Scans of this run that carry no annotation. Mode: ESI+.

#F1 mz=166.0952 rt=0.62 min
121.0859 6
120.0837 57
119.0729 3
105.0466 5
104.0578 9
103.0565 100
95.0506 11
93.0734 7
91.0567 10
79.0550 4
77.0392 6

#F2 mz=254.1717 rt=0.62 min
223.9773 4
223.0815 6
211.0438 3
196.1136 9
195.1160 100
194.1300 20
193.0991 6
185.1058 5
168.1187 7
167.1208 57
154.0604 5
125.0684 7
122.1008 3
104.0492 5
98.0591 32
97.0707 4

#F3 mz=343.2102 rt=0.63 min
299.1248 5
258.0844 7
246.1345 6
245.1373 18
244.1315 100
235.1305 7
228.1075 10
227.0992 30
217.0491 8
216.1485 8
215.1183 8
198.1238 7
197.1233 10
148.0847 7
147.0773 27
145.0752 11
140.0676 9
139.0887 6
132.0538 9
131.0376 6
122.0761 8
120.0773 7
116.0811 10
110.0698 6
86.9798 8
84.0856 7
84.0447 8
83.9746 6
70.0680 17

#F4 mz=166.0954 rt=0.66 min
121.0849 4
120.0838 76
119.0720 3
118.0692 5
107.0526 3
106.0498 2
105.0461 11
104.0592 6
103.0564 100
102.0468 2
95.0511 12
93.0706 5
91.0553 11
79.0551 6
77.0398 8

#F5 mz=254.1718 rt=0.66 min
254.1721 4
220.1026 6
209.0764 8
196.1179 30
195.1170 100
194.9871 4
194.1321 13
168.1232 4
167.9206 5
167.1201 54
166.1460 5
161.1109 4
154.0737 6
150.0928 7
125.0728 11
123.1031 5
122.0974 12
99.0654 12
98.0567 5
70.0665 7

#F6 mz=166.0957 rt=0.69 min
121.0865 7
120.0845 73
119.0752 2
105.0470 18
104.0595 7
103.0566 100
95.0506 11
93.0702 6
91.0557 15
79.0560 4
77.0392 14

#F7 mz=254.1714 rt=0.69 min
252.1763 9
229.0524 6
220.1122 6
200.1511 5
196.1194 31
195.1133 100
194.1306 7
193.0995 5
186.1309 10
167.1194 39
166.1332 5
164.1265 6
153.1065 7
122.1045 5
120.0915 5
99.0654 7
86.0551 7
83.9982 12
70.0719 6

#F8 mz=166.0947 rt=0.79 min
122.0904 4
121.0912 7
120.0829 49
119.0738 3
107.0682 3
105.0445 8
104.0611 7
103.0563 100
102.0501 6
96.0534 3
95.0503 10
93.0696 3
92.0608 2
91.0558 14
79.0574 7
77.0408 24

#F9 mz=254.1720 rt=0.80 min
240.1321 3
237.1388 3
197.1191 3
196.1156 16
195.1143 100
194.1202 6
169.0707 3
168.1227 7
167.1203 27
154.0849 3
137.0742 3
125.0730 15
122.1031 4
107.0748 7
98.0593 15
97.0771 4
70.0665 3

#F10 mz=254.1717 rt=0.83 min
212.1480 3
197.1207 2
196.1172 12
195.1161 100
194.1328 4
185.0890 4
168.1175 3
167.1185 22
166.1368 2
165.0753 2
153.0041 2
150.0881 3
132.0835 2
126.0806 3
125.0746 19
112.0874 2
98.0594 4
84.0800 3

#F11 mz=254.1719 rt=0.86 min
242.0721 3
209.1504 2
197.1238 3
196.1176 10
196.0246 2
195.1168 100
194.1297 8
169.1206 3
168.1234 4
167.1190 24
165.0670 2
164.1266 3
155.0767 2
149.1107 2
146.1523 3
125.0738 35
123.0997 4
122.1009 8
99.0655 3
98.0605 12
82.0642 6

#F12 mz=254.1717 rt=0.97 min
252.1815 4
196.1186 22
195.1144 100
194.1282 13
189.0378 3
174.9893 5
168.1272 5
167.1235 25
154.0753 5
126.0680 10
125.0711 30
110.0700 6
98.0619 5
70.0665 5

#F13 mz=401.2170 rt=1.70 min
385.6511 13
359.2086 7
313.2109 5
304.1293 7
303.1386 34
302.1358 100
295.1155 8
288.2142 8
269.1282 8
257.0842 8
246.1452 5
245.1462 10
231.0925 7
211.0999 5
205.0814 15
188.0799 18
187.0714 10
173.0808 10
170.0420 18
169.1350 18
155.0873 21
146.0599 8
130.0549 6
127.0917 9
71.9517 5
70.0719 8

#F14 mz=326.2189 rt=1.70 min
301.1022 6
285.0739 6
255.0443 5
254.1493 5
239.0865 7
233.0637 8
215.1383 7
213.1245 100
207.0907 7
197.1328 6
191.0326 6
185.0977 10
183.1555 13
171.0825 7
140.0755 6
110.0613 7
98.0594 7
70.0666 13

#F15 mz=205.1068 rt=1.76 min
188.0742 11
171.0656 4
170.0601 18
166.0674 2
159.0929 10
158.0753 3
157.0751 4
155.0606 2
147.0672 5
146.0607 100
145.0861 4
144.0804 34
143.0743 38
142.0664 31
140.0505 3
133.0846 3
132.0828 20
131.0743 9
130.0681 12
129.0535 2
127.0556 2
119.0676 6
118.0669 45
117.0620 16
116.0553 9
115.0566 21
111.0820 2
110.0720 4
103.0570 2
91.0547 12

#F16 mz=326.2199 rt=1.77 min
312.2073 5
256.1649 5
256.0629 5
249.0836 6
214.1244 19
213.1256 100
211.1459 12
201.0446 4
196.1047 5
190.0557 5
187.0711 7
183.1445 7
170.0334 4
167.1616 5
166.0591 4
158.0112 9
144.0714 5
143.1167 6
120.0565 6
116.0711 16
98.0655 8
70.0878 5

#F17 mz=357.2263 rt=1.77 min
311.1158 5
309.1403 5
308.2108 5
266.0936 3
252.0904 4
247.1213 4
246.1324 5
245.1329 6
244.9962 4
244.1292 100
235.1308 4
231.0728 4
229.1658 7
228.1078 4
227.0982 15
215.1380 5
199.1782 4
197.1363 4
189.0861 7
185.1705 16
181.0956 5
175.1243 10
167.0133 4
152.0356 5
148.0616 16
147.0766 30
146.0628 4
136.0909 4
130.0547 7
129.0999 5
110.0766 5
101.0726 6
98.0655 6
86.0979 14
70.0718 4

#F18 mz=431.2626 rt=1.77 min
413.2522 3
318.1687 10
300.1590 4
296.1014 4
282.1324 4
251.1357 4
244.1301 16
240.1419 4
235.1015 4
229.1391 3
218.1204 13
217.1211 87
215.1414 5
213.0861 4
208.0546 3
206.1009 4
205.0980 19
203.1105 3
199.1141 8
198.1271 3
197.1325 5
189.0770 4
188.0720 100
187.1454 10
183.1169 5
181.0956 8
159.0928 16
157.1071 4
153.1019 3
152.1064 3
148.0771 3
146.0620 30
144.0847 6
142.0705 4
117.0584 4
86.0965 13

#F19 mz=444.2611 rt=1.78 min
370.1137 5
334.1356 5
245.1359 10
244.1327 17
241.0811 5
231.1175 17
230.1172 55
227.1038 6
216.1429 6
215.1392 100
213.0866 16
212.1031 14
209.0856 7
202.1216 7
197.1325 10
188.0728 11
185.1663 17
185.0942 18
184.1091 11
183.0738 4
175.1158 5
172.0925 4
170.1331 4
169.1370 5
147.0783 10
144.0708 6
142.1043 6
140.0724 10
133.0667 5
129.0739 4
124.0773 5
121.0783 6
116.0812 5
86.0971 23
84.0448 8
70.0660 22

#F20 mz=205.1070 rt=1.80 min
189.0827 3
188.0732 11
171.0646 4
170.0634 23
160.0802 6
159.0924 15
158.0766 3
155.0616 6
147.0687 7
146.0622 100
145.0825 9
144.0825 36
143.0758 44
142.0673 19
140.0472 3
132.0822 22
131.0717 3
130.0692 18
128.0561 2
127.0557 4
119.0724 6
118.0675 68
117.0620 15
116.0609 11
115.0558 29
91.0570 9

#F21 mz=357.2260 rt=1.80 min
353.2175 5
342.1410 3
266.1458 4
257.2987 3
254.1288 3
250.1008 4
247.1298 3
245.1384 15
244.1321 100
240.1289 3
230.1631 4
227.1003 15
226.1246 5
215.1194 3
213.1514 4
204.0838 8
196.0959 5
188.0688 6
185.1669 4
183.1538 3
169.1371 4
153.1065 4
152.0829 3
149.0752 4
148.0617 12
147.0807 43
146.0598 4
138.0835 4
130.0529 6
118.0675 3
102.0566 4
98.0656 4
86.0975 12
84.0480 3
72.0815 4
70.0665 16

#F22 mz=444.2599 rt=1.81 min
408.2285 4
345.1777 3
333.1928 3
308.6812 3
296.1126 3
291.1648 3
264.1390 4
244.1317 14
232.1109 4
231.1155 11
230.1149 100
228.1080 3
223.0820 3
216.1451 7
215.1416 47
214.0923 5
213.0898 20
212.1104 5
202.1190 11
188.0726 10
186.0961 3
185.1564 8
185.0986 4
184.1091 19
169.1371 7
168.0777 3
157.0992 3
151.0863 4
147.0789 9
146.0598 5
140.0742 17
139.0890 5
133.0668 4
86.0965 3
84.0507 5
70.0665 15

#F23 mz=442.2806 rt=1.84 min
382.2159 2
313.1540 2
263.1656 3
245.1339 3
244.1314 13
231.1169 4
230.1152 100
229.1268 2
227.1031 3
215.1430 17
214.0858 3
213.0894 28
212.1096 4
207.1119 4
205.1055 2
203.1195 4
202.1196 4
197.1235 2
195.0795 2
189.0728 2
188.0725 12
185.1694 10
185.0943 7
184.1116 5
183.1348 2
173.1351 4
169.1335 4
154.0700 2
147.0788 3
140.0696 5
119.0737 2
110.0699 2
86.0970 9
70.0665 15

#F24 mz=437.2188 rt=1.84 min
391.1902 3
376.0971 3
366.1732 3
349.1797 2
321.0880 3
320.1749 2
312.1172 2
294.1194 3
269.1487 4
262.0850 2
257.0020 2
229.1445 3
227.0981 4
212.1288 2
208.1189 6
207.1109 21
205.1095 7
204.1058 8
203.1046 100
202.1396 2
200.8006 2
200.1148 3
195.1507 3
193.0993 3
188.0707 16
185.0887 3
177.1035 3
169.1286 3
147.0628 6
146.0597 7
144.0790 4
137.0777 3
136.0773 56
91.0568 3
71.0677 3
70.0689 5

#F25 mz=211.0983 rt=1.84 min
197.0621 10
196.0655 58
193.0727 6
192.0703 11
185.1060 4
184.0905 8
183.0920 35
182.0800 6
169.0706 9
168.0709 100
167.0709 4
166.0673 4
157.1071 5
152.0592 4
143.0633 5
140.0527 5
138.1327 5
130.0401 7
111.0820 4

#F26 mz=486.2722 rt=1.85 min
450.7755 5
438.5046 3
367.1032 5
357.1573 3
355.1484 7
351.1716 5
341.1839 10
260.1794 3
251.1442 3
249.1841 3
247.1258 4
246.1126 14
245.1160 100
242.1526 10
230.1436 3
229.1500 4
227.0981 6
225.1229 24
222.1403 6
217.1402 4
215.1533 3
212.1054 4
209.1006 4
208.1042 11
195.1062 3
192.0732 5
185.0974 5
169.1038 3
157.0591 3
153.1142 5
148.0636 4
147.1148 3
131.1202 13
86.1044 4
84.0506 3
70.0692 3

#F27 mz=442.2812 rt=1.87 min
244.1329 12
231.1219 7
230.1163 100
213.0892 13
185.1668 11
147.0797 4
133.0627 2
116.0728 2
86.0955 9
70.0637 4

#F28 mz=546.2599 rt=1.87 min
530.2437 3
334.1544 4
332.1461 100
331.1614 12
326.1677 4
316.1942 9
314.1445 5
296.1343 4
287.1327 4
284.1397 3
261.1366 3
245.0802 6
235.0926 47
230.1169 7
227.0694 5
217.0859 12
215.1366 17
206.1193 5
203.1045 18
202.1216 7
197.1325 3
188.0742 3
187.1124 26
186.1019 5
185.0954 35
184.1015 3
181.1011 4
167.0847 7
157.0975 11
151.9649 3
148.0662 6
142.0892 4
140.0754 4
119.0834 9
101.0738 3
70.0646 6

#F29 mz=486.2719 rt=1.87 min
441.2587 6
341.1865 6
337.1718 6
333.1693 7
309.2412 6
276.1370 5
269.1383 5
261.1326 6
260.2001 6
248.1189 5
246.1177 6
245.1182 100
244.1343 11
240.0925 5
229.1533 5
227.1030 24
225.0917 5
223.0914 7
217.1382 5
215.1380 6
208.0944 10
197.1236 8
185.1668 9
185.0541 12
166.1002 5
157.0672 7
148.0655 6
147.1105 6
142.0892 6
136.0760 6
131.1220 10
124.0419 11
116.0732 5
96.0437 6
86.0975 11
70.0665 18

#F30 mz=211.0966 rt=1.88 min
197.0699 6
196.0656 64
195.2512 4
193.0805 3
192.0733 3
185.1458 3
184.0965 14
183.0940 61
182.0829 13
181.0835 3
180.0763 3
169.0741 16
168.0721 100
167.0627 5
165.0832 4
156.0702 3
153.0512 3
140.0527 3
135.1037 3
132.0686 2
129.0608 2
120.0635 4
83.0602 4
72.0814 4
70.0689 3
69.0512 4

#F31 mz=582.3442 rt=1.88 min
571.9079 5
565.3151 4
564.3173 5
483.2560 5
472.1895 4
465.2455 12
447.2336 5
437.2419 5
406.6833 4
368.1974 14
351.1703 23
350.1881 9
344.2314 6
343.2355 34
333.1499 6
325.2323 9
267.1552 7
254.1570 4
244.1346 6
241.1398 6
240.1292 35
239.1455 4
238.1274 5
233.0634 4
227.1655 6
226.1579 6
216.1452 11
215.1407 100
212.1030 9
195.1168 10
180.0745 6
134.0685 4
130.1034 6
129.1038 82
128.0490 4
84.0822 6

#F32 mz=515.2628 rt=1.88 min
452.0893 5
437.2377 5
401.2003 6
381.1447 5
344.2426 6
326.1332 5
303.1355 18
302.1351 100
300.1454 5
284.1292 7
282.1294 4
281.0842 4
276.1370 5
269.1016 5
250.0805 5
245.1359 7
244.1252 11
241.0812 4
230.1116 10
216.1566 5
215.1402 7
214.1267 7
205.0869 29
191.1205 6
187.1305 6
186.1255 31
183.1514 5
173.0971 5
170.0417 6
169.1001 20
155.0856 45
151.1254 5
148.0617 18
128.0851 5
84.0448 4
70.0679 13

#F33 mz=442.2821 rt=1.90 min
244.1319 17
231.1186 8
230.1165 100
227.1034 3
213.0894 20
185.1667 9
173.1321 2
147.0794 5
133.0622 3
86.0977 11
70.0669 6

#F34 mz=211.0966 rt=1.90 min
209.0764 3
197.0663 8
196.0650 40
193.0759 2
184.0986 6
183.0924 50
182.0843 2
181.0787 4
169.0722 15
168.0705 100

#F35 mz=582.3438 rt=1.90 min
484.2043 5
483.2650 10
466.2565 11
465.2592 11
441.9687 5
368.1950 11
352.1649 5
351.1732 16
343.2362 15
333.1649 5
326.2216 5
323.1664 4
298.0570 4
254.1448 6
252.0095 4
244.1268 4
241.1367 5
240.1308 33
239.1579 7
224.0636 4
217.1400 4
216.1413 18
215.1409 100
213.1286 7
212.1083 8
210.1248 4
195.0827 4
191.1029 4
180.0804 10
169.0998 6
156.0782 5
147.1105 4
130.0911 4
129.1033 52
84.0826 7
84.0449 8

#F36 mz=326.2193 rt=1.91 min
287.1004 4
281.1911 4
267.0616 3
263.1387 3
254.1490 4
251.1502 4
231.1020 5
229.1585 4
224.0445 4
221.1061 4
219.1203 4
218.1401 3
215.1295 3
214.1253 11
213.1250 100
211.1420 5
209.0857 5
197.0968 3
195.1010 3
186.1743 3
183.1555 5
172.0424 3
170.0667 4
162.0995 5
160.0609 4
156.0757 5
153.0489 3
136.0091 3
131.0452 3
126.1320 3
120.0565 4
117.0750 6
116.0744 29
110.0767 4
98.0629 3
70.0735 2

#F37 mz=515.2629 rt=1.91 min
498.2603 6
435.2276 7
425.1802 6
401.1957 6
394.7030 8
369.1947 6
359.1841 7
336.1544 6
331.1713 6
330.1745 6
327.1585 6
314.1589 6
304.1512 8
303.1286 7
302.1367 100
300.1736 6
296.1673 6
287.1436 6
284.1222 11
264.1011 6
247.1059 8
245.1360 7
244.1291 17
235.1211 6
209.0926 9
205.0866 8
203.1106 8
197.1221 9
187.1184 15
186.1284 11
169.0983 10
155.0838 26
141.1032 12
136.0389 7
116.0744 6
70.0665 11

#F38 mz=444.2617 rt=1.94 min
245.1369 11
244.1326 100
232.1235 2
231.1158 9
230.1157 70
228.1049 3
227.1059 19
214.0972 4
213.0900 26
212.1082 2
201.1287 4
197.1294 9
185.1666 12
185.0916 4
174.1279 3
173.1306 26
169.1353 9
147.0792 38
133.0623 4
130.0527 9
128.1116 2
86.0987 9
70.0665 21

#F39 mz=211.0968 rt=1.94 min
197.0664 5
196.0643 37
193.0774 3
192.0696 2
183.0938 32
182.0852 5
181.0786 5
169.0761 10
168.0701 100
167.0600 3
153.0513 2

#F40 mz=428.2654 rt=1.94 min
314.1752 2
245.1375 16
244.1320 100
242.0423 2
228.1055 2
227.1043 17
217.1162 3
213.1205 3
211.0813 2
199.0524 2
187.1098 2
186.1396 2
185.1354 4
183.1439 4
166.0675 2
157.1398 9
148.0801 4
147.0785 25
130.0509 8
120.0845 2
86.0973 5
84.0449 2
70.0666 6

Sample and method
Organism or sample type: Pseudomonas aeruginosa
Acquired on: microTOF LC
Strain: PA14
Extract: ethyl acetate/methanol
Genotype: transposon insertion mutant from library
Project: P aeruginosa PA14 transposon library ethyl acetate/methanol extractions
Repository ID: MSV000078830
